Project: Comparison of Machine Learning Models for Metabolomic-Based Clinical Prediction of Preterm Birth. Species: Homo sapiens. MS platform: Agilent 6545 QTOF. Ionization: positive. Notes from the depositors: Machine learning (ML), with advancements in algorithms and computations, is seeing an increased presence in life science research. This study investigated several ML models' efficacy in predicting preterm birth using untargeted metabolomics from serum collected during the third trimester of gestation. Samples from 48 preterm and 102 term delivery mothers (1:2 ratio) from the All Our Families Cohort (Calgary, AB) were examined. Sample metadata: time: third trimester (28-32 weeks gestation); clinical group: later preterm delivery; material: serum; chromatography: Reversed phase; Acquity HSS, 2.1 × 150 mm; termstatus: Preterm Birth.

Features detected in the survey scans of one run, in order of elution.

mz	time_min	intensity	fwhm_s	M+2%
90.976	2.80	4.4e2	49	-
120.531	2.80	1.2e3	5	-
334.173	2.81	2.0e3	5	-
295.128	2.81	1.1e3	5	-
164.068	2.81	1.1e3	7	-
118.122	2.81	1.0e3	123	-
224.127	2.82	6.7e2	7	-
184.040	2.82	4.7e2	7	-
205.094	2.83	9.9e2	5	-
240.084	2.83	8.5e2	6	-
185.042	2.83	8.2e2	5	-
307.162	2.83	1.8e3	5	-
180.138	2.83	5.5e2	8	-
185.078	2.85	1.5e3	8	-
299.159	2.85	1.4e3	6	-
147.052	2.85	1.1e3	6	-
320.157	2.85	1.8e3	5	-
216.123	2.85	5.3e2	3	-
218.174	2.85	4.9e2	3	-
100.998	2.85	4.6e2	46	-
224.090	2.86	1.1e3	7	-
130.966	2.86	9.0e2	199	-
407.188	2.86	6.9e2	3	-
130.065	2.86	5.0e2	15	-
182.078	2.87	7.9e2	5	-
158.027	2.88	2.8e3	4	-
171.063	2.88	2.6e3	4	-
215.089	2.88	9.7e2	5	-
217.086	2.88	6.4e2	3	-
123.092	2.89	1.1e3	22	-
221.089	2.89	6.2e2	6	-
137.045	2.89	4.6e2	4	-
167.067	2.89	2.3e3	4	-
212.128	2.90	5.5e2	10	-
69.515	2.90	5.4e2	43	-
152.107	2.90	4.8e2	5	-
200.071	2.91	1.5e3	4	-
244.154	2.91	1.2e3	3	-
241.104	2.91	4.5e2	6	-
84.959	2.91	3.2e3	123	-
